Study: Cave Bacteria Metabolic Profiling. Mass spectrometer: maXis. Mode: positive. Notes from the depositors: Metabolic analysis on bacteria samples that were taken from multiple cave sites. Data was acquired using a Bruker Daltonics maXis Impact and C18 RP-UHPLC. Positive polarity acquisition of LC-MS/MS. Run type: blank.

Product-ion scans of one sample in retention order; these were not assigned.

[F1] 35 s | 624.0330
WEAK (below 20%)	540.004	477.988	558.016	624.034	455.986	475.997	331.953	393.971	413.977	457.977	541.008	415.971	351.958
STRONG (above 20% of base peak)	622.030

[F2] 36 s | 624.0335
WEAK (below 20%)	540.005	558.016	477.989	393.969	475.996	455.987	624.034	331.955
STRONG (above 20% of base peak)	622.030

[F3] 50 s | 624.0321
WEAK (below 20%)	540.005	477.989	558.015	393.971	455.985	475.993	331.952	289.941	624.031	541.011	351.958
STRONG (above 20% of base peak)	622.029

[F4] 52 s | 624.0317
WEAK (below 20%)	540.005	477.987	558.016	475.993	393.971	455.986	541.011	624.031	413.974	331.955
STRONG (above 20% of base peak)	622.029

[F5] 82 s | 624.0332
WEAK (below 20%)	540.005	558.015	477.988	393.970	475.994	455.988	413.974	624.031	331.952	541.008	415.970
STRONG (above 20% of base peak)	622.030

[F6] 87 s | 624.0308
WEAK (below 20%)	540.005	558.016	477.990	393.968	455.986	475.993	413.975	541.009	624.032	415.971
STRONG (above 20% of base peak)	622.029

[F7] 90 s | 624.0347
WEAK (below 20%)	540.005	477.988	558.016	393.970	475.994	624.034	455.984	331.953	291.939	289.943	415.969	413.977
STRONG (above 20% of base peak)	622.029

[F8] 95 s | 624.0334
WEAK (below 20%)	540.004	558.016	477.988	475.992	393.972	624.031	455.987
STRONG (above 20% of base peak)	622.029

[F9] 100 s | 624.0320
WEAK (below 20%)	540.007	477.987	558.018	393.969	351.961	455.986	475.993	541.010	413.979	415.970	331.953	624.027
STRONG (above 20% of base peak)	622.029

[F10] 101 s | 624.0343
WEAK (below 20%)	540.006	477.989	475.990	558.014	393.969	351.960	624.030	455.987	413.975	331.951	415.972
STRONG (above 20% of base peak)	622.030

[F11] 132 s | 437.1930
WEAK (below 20%)	191.183	337.139	164.929	327.040	432.153	321.136	352.963	337.230	246.089	349.153	221.157	338.301	226.074	231.062	205.001	220.065	407.157	307.213	435.349	193.988	245.136	120.088	357.200	269.157	382.180	399.156	128.964	271.127	357.233	362.853	402.163	213.054	359.028	203.071
STRONG (above 20% of base peak)	437.193	303.120

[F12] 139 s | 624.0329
WEAK (below 20%)	540.005	558.013	477.989	393.971	475.995	415.973	541.009	351.961	624.034	455.986	331.953
STRONG (above 20% of base peak)	622.029

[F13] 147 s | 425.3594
WEAK (below 20%)	247.113	130.999	255.075	311.236	215.097	114.973	294.211	199.149	193.084	109.061	175.029	189.007	324.328	371.157	387.216	185.127	98.973	115.964	229.150	249.057	343.224	403.152	253.158	285.115	338.187	149.022	423.225	267.177	293.212	220.180	333.241	339.186	351.944	379.181	158.994
STRONG (above 20% of base peak)	425.357

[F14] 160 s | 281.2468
WEAK (below 20%)	119.088	150.026	149.132	109.102	241.158	125.098	205.201	137.095	108.092	121.098	181.160	123.058	197.127	251.898	209.192	111.079	263.171	279.171	163.149	107.082	140.988	142.050	169.106	95.083	196.867	235.171	173.097	223.975	233.088	123.122	192.141	196.087	197.093	252.113
STRONG (above 20% of base peak)	149.023	121.026

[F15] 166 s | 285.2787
STRONG (above 20% of base peak)	283.205	147.115	109.102	163.114	107.087	121.100	187.110	103.077	95.084	143.084	197.094	173.135	203.141	225.166	243.209	135.115	137.132	145.101	159.116	175.113	163.144	187.140	111.079	133.101	151.110	229.195	158.111	199.113	177.130	161.132	157.105	129.071	131.051	119.087	213.163	283.282

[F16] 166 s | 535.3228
WEAK (below 20%)	459.305	228.101	470.703	429.331	532.383	163.116	183.097	116.111	228.925	246.907	466.108	238.141	131.028	219.116	207.038	515.267	176.094	419.242	449.206	414.089	263.158	139.038	199.051	265.096	420.684	306.255	355.204	491.322	126.021	174.082	235.132	501.303	533.395	239.089	329.958
STRONG (above 20% of base peak)	535.323

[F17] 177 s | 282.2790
STRONG (above 20% of base peak)	121.101	181.160	107.084	129.068	215.139	243.174	100.074	150.026	95.084	135.117	97.098	171.118	177.123	185.092	109.104	158.113	143.085	145.099	97.063	242.166	171.094	201.128	253.156	173.097	147.088	239.175	165.067	184.128	93.066	101.058	131.086	149.131	161.134	170.118	142.123	189.001

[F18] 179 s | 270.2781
WEAK (below 20%)	187.112	185.136	123.091	175.112	149.138	131.083	177.133	107.048	111.083	126.978	245.188	143.092	148.092	203.148	156.172	161.092	97.065	163.162
STRONG (above 20% of base peak)	258.199	145.102	270.278	189.127	201.166	157.100	188.124	215.143	135.081	256.261	213.126	189.162	147.118	135.114	169.102	228.146	173.132	156.089

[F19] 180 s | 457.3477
WEAK (below 20%)	414.262	287.166	107.088	347.176	218.214	213.167	329.211	71.098	315.123	190.129	355.185	398.730	413.265	365.805	168.969	424.673	145.103	191.079	219.069	283.263	340.985	359.249	363.088	291.124	345.216	301.133	357.083	402.286	231.047	133.925	135.077	137.092	302.133	436.199	293.206
STRONG (above 20% of base peak)	457.350

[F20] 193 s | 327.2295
WEAK (below 20%)	238.878	97.103	273.212	141.073	230.878	234.900	174.943	192.875	240.851	129.070	217.881	176.981	241.873	285.277	121.101	145.012	128.964	140.031	194.870	205.887	213.127	165.115	173.958	229.897	325.177	261.894	171.141	198.183	240.875	245.886	183.113	253.899	210.880	247.885	280.036
STRONG (above 20% of base peak)	327.228

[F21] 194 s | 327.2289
WEAK (below 20%)	220.870	233.901	285.279	253.915	119.960	233.935	107.086	203.102	215.959	248.954	228.891	211.056	229.165	155.086	215.891	325.216	153.129	103.076	285.182	313.129	243.881	267.265	310.311	231.135	231.882	153.004	241.193	286.289	218.884	229.961	245.886	202.875	234.898	196.867	162.969
STRONG (above 20% of base peak)	327.229

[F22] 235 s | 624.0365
WEAK (below 20%)	540.003	477.990	475.991	558.015	413.975	393.969	415.974	455.990	351.959	541.009
STRONG (above 20% of base peak)	622.029

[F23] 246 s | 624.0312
WEAK (below 20%)	540.005	558.014	477.986	393.969	624.038	475.990	415.972	455.984	331.955	351.961	541.011	559.020
STRONG (above 20% of base peak)	622.029

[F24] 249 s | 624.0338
WEAK (below 20%)	540.006	477.986	558.013	393.970	455.991	331.952	475.994	624.038	291.936	287.947	413.975	269.940
STRONG (above 20% of base peak)	622.029

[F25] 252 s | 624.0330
WEAK (below 20%)	540.006	477.989	558.016	475.993	455.987	624.030	393.971	413.976	415.973	331.950	541.003
STRONG (above 20% of base peak)	622.029

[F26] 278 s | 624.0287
WEAK (below 20%)	540.006	477.990	558.016	393.971	475.991	624.029	455.985	415.971	331.953	413.977	351.959
STRONG (above 20% of base peak)	622.029

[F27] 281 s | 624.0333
WEAK (below 20%)	540.005	477.988	558.017	475.997	415.971	331.953	393.969	624.032	413.979	289.944
STRONG (above 20% of base peak)	622.028

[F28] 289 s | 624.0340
WEAK (below 20%)	540.004	477.987	475.992	558.016	393.968	413.973	624.033	415.971	541.007	455.986	331.953
STRONG (above 20% of base peak)	622.029

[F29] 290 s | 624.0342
WEAK (below 20%)	540.005	477.989	558.017	393.967	475.994	455.988	624.031	331.955	413.976	415.976
STRONG (above 20% of base peak)	622.028

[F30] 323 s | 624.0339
WEAK (below 20%)	540.005	477.989	558.016	624.038	393.969	455.987	475.992	413.975	351.959	331.954
STRONG (above 20% of base peak)	622.029

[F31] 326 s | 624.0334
WEAK (below 20%)	540.007	477.988	558.015	393.971	415.970	475.995	413.978	455.988	331.953	624.034	289.942
STRONG (above 20% of base peak)	622.029

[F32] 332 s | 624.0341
WEAK (below 20%)	540.005	477.990	393.973	455.988	558.016	415.972	475.991	413.976	624.030	541.009
STRONG (above 20% of base peak)	622.030

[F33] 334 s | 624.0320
WEAK (below 20%)	540.005	477.989	475.993	558.018	393.971	413.978	331.953	415.973	624.032	455.987	351.960	541.006
STRONG (above 20% of base peak)	622.029

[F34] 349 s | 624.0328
WEAK (below 20%)	540.005	477.990	393.968	558.016	624.030	475.990	455.986	415.970	413.976	351.957
STRONG (above 20% of base peak)	622.029

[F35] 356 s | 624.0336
WEAK (below 20%)	540.007	477.990	558.016	393.969	624.035	475.992	455.987	413.974	541.007
STRONG (above 20% of base peak)	622.030

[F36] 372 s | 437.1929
WEAK (below 20%)	149.132	220.145	328.102	394.321	282.079	268.108	177.972	201.039	331.216	303.124	377.805	393.221	278.989	172.037	342.048	251.170	261.869	279.132	337.249	159.010	403.819	164.926	399.064	327.159	336.052	138.909	399.175	246.866	267.171	313.185	435.361	310.237	363.081	123.082	309.251
STRONG (above 20% of base peak)	437.193

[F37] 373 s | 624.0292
WEAK (below 20%)	540.006	558.015	477.988	475.995	455.988	393.969	413.980	624.035	415.972	331.953	204.973
STRONG (above 20% of base peak)	622.030

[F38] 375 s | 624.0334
WEAK (below 20%)	540.005	477.989	624.031	393.970	558.019	455.985	289.943	475.991	415.974	413.977
STRONG (above 20% of base peak)	622.029

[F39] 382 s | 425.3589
WEAK (below 20%)	258.190	101.062	327.195	338.418	231.093	343.221	119.956	248.008	172.994	205.067	137.090	267.152	121.031	171.063	341.195	118.971	355.163	365.186	115.962	215.110	255.101	142.944	175.151	145.005	199.007	211.085	325.278	164.921	164.990	315.194	139.050	373.168	184.002	270.967	324.332
STRONG (above 20% of base peak)	425.360

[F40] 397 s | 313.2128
WEAK (below 20%)	95.084	270.198	133.121	239.148	169.867	121.099	168.115	177.158	269.216	187.115	195.084	153.016	265.170	110.106	215.104	221.027	159.105	237.120	233.853	253.127	181.953	256.266	287.196	145.098	147.117	183.118	197.131	273.186	149.132	280.063	296.237	227.178	149.057	280.242	283.215
STRONG (above 20% of base peak)	313.213
